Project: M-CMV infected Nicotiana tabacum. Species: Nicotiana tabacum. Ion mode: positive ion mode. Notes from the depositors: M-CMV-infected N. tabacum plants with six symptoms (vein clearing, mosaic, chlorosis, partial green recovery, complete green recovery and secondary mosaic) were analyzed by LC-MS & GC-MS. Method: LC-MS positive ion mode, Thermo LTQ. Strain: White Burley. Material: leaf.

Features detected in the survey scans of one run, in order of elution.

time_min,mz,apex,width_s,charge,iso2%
2.15,212.1,5.7e4,2,-,-
2.15,230.0,4.2e4,2,-,-
2.15,235.1,2.7e4,2,-,-
2.15,336.2,2.1e4,2,-,-
2.15,565.4,1.6e4,2,1,-
2.15,337.3,1.3e4,2,-,-
2.16,228.2,2.7e4,2,-,-
2.16,338.2,1.3e4,3,-,-
2.16,166.1,5.9e4,2,-,-
2.16,247.2,4.5e4,2,-,-
2.17,295.1,2.3e4,6,-,-
2.18,208.0,5.2e4,2,-,-
2.18,160.1,1.9e4,14,-,-
2.18,391.3,6.8e4,10,-,-
2.19,390.7,1.4e4,3,-,-
2.20,253.1,4.5e4,2,-,-
2.20,354.2,2.6e4,2,-,-
2.20,302.3,1.8e4,3,-,-
2.20,486.0,1.8e4,1,-,-
2.21,177.1,4.4e4,2,-,-
2.22,294.2,3.3e4,2,-,-
2.22,330.2,1.7e4,3,-,-
2.23,127.1,1.4e4,15,-,-
2.24,231.2,5.2e4,4,-,-
2.24,323.0,5.0e4,2,-,-
2.24,303.4,4.9e4,2,-,-
2.24,599.5,3.7e4,2,-,-
2.24,301.2,3.2e4,2,-,-
2.24,483.3,2.3e4,2,-,-
2.24,158.1,2.2e4,2,-,-
2.24,328.2,1.5e4,3,-,-
2.24,392.3,5.1e4,2,1,13
2.24,423.4,1.3e4,4,-,-
2.25,361.5,1.8e4,2,1,-
2.25,594.2,1.7e4,2,-,-
2.26,579.2,7.4e4,2,1,9
2.26,316.2,7.2e4,2,-,-
2.26,317.3,4.3e4,2,-,-
2.26,439.1,3.8e4,2,-,-
2.26,223.2,1.9e4,3,-,-
